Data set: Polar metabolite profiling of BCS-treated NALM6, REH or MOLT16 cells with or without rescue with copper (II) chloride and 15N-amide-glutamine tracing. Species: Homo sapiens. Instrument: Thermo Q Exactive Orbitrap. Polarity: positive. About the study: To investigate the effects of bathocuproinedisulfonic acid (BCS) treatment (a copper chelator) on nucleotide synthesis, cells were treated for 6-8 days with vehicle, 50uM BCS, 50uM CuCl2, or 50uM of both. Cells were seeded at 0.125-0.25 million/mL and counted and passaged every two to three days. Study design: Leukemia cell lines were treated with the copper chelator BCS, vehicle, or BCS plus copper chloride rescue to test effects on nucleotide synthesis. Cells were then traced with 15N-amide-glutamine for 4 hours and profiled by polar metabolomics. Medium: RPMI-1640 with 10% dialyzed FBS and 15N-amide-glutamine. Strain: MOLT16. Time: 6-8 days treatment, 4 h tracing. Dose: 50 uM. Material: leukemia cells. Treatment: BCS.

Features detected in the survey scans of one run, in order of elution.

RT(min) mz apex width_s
9.90 262.091 1.7e5 42
9.90 475.094 1.4e5 12
9.90 378.068 1.3e5 9
9.90 84.043 1.3e5 9
9.90 209.056 1.1e5 10
9.90 126.266 1.1e5 10
9.93 140.011 9.2e5 12
9.93 454.118 6.2e5 15
9.93 530.055 3.1e5 15
9.93 367.015 2.1e5 10
9.93 413.064 1.5e5 23
9.93 177.033 1.0e5 10
9.93 721.043 9.2e4 12
9.95 345.033 4.8e5 10
9.95 649.092 4.0e5 15
9.95 981.139 2.5e5 10
9.95 172.072 2.5e5 20
9.95 155.011 2.1e5 12
9.95 190.048 2.1e5 19
9.95 382.144 2.1e5 19
9.95 398.080 1.9e5 9
9.95 243.060 1.8e5 15
9.95 397.068 1.8e5 16
9.95 245.065 1.3e5 19
9.95 194.085 1.2e5 15
9.95 340.987 1.0e5 10
9.98 602.156 7.0e5 16
9.98 292.113 6.2e5 41
9.98 197.092 3.2e5 38
9.98 351.042 2.5e5 26
9.98 153.066 2.3e5 47
9.98 250.998 2.1e5 15
9.98 295.101 1.9e5 15
9.98 327.007 1.8e5 20
9.98 200.184 1.6e5 35
9.98 158.165 1.4e5 28
9.98 147.092 1.2e5 36
9.98 301.052 1.1e5 16
10.00 196.061 7.4e5 20
10.00 214.071 5.3e5 28
10.00 330.064 5.0e5 23
10.00 494.126 2.7e5 38
10.00 448.047 2.6e5 12
10.00 81.045 1.4e5 41
10.00 216.985 1.1e5 15
10.02 256.093 2.8e5 50
10.02 279.081 2.3e5 16
10.02 216.087 2.1e5 32
10.02 338.083 1.9e5 13
10.02 180.066 1.8e5 22
10.02 187.024 1.7e5 16
10.02 90.091 1.5e5 39
10.02 272.980 1.4e5 15
10.02 256.105 1.4e5 7
10.02 214.119 1.3e5 25
10.02 346.069 1.2e5 9
10.02 650.094 1.1e5 13
10.02 138.091 1.1e5 12
10.02 151.087 1.1e5 13
10.02 410.128 7.9e4 6
10.05 277.149 5.4e5 16
10.05 499.063 3.9e5 26
10.05 162.055 3.2e5 28
10.05 431.072 2.6e5 13
10.05 277.054 2.1e5 15
10.05 270.044 1.9e5 18
10.05 603.160 1.6e5 15
10.05 313.143 1.3e5 7
10.07 350.087 2.8e5 20
10.07 511.096 2.1e5 12
10.07 325.042 1.8e5 7
10.07 287.158 1.3e5 12
10.07 385.026 1.2e5 13
10.07 128.143 1.1e5 12
10.10 205.082 4.7e5 25
10.10 321.053 4.5e5 16
10.10 450.018 3.4e5 19
10.10 215.102 1.9e5 26
10.10 143.034 1.3e5 29
10.12 245.112 7.9e5 13
10.12 302.086 5.1e5 13
10.12 166.083 3.8e5 17
10.12 273.118 3.8e5 17
10.12 329.004 1.6e5 91
10.12 339.120 1.6e5 12
10.12 438.135 1.5e5 13
10.12 128.071 1.1e5 10
10.12 160.134 1.1e5 13
10.15 158.154 6.7e5 121
10.15 305.097 5.2e5 39
10.15 166.057 2.4e5 15
10.15 213.160 2.1e5 639
10.15 183.077 1.7e5 35
10.15 103.039 1.5e5 22
10.15 116.071 1.5e5 50
10.15 353.118 1.5e5 25
10.15 965.094 1.3e5 7
10.17 72.044 7.9e5 12
10.17 625.112 5.7e5 15
10.17 773.147 5.3e5 10
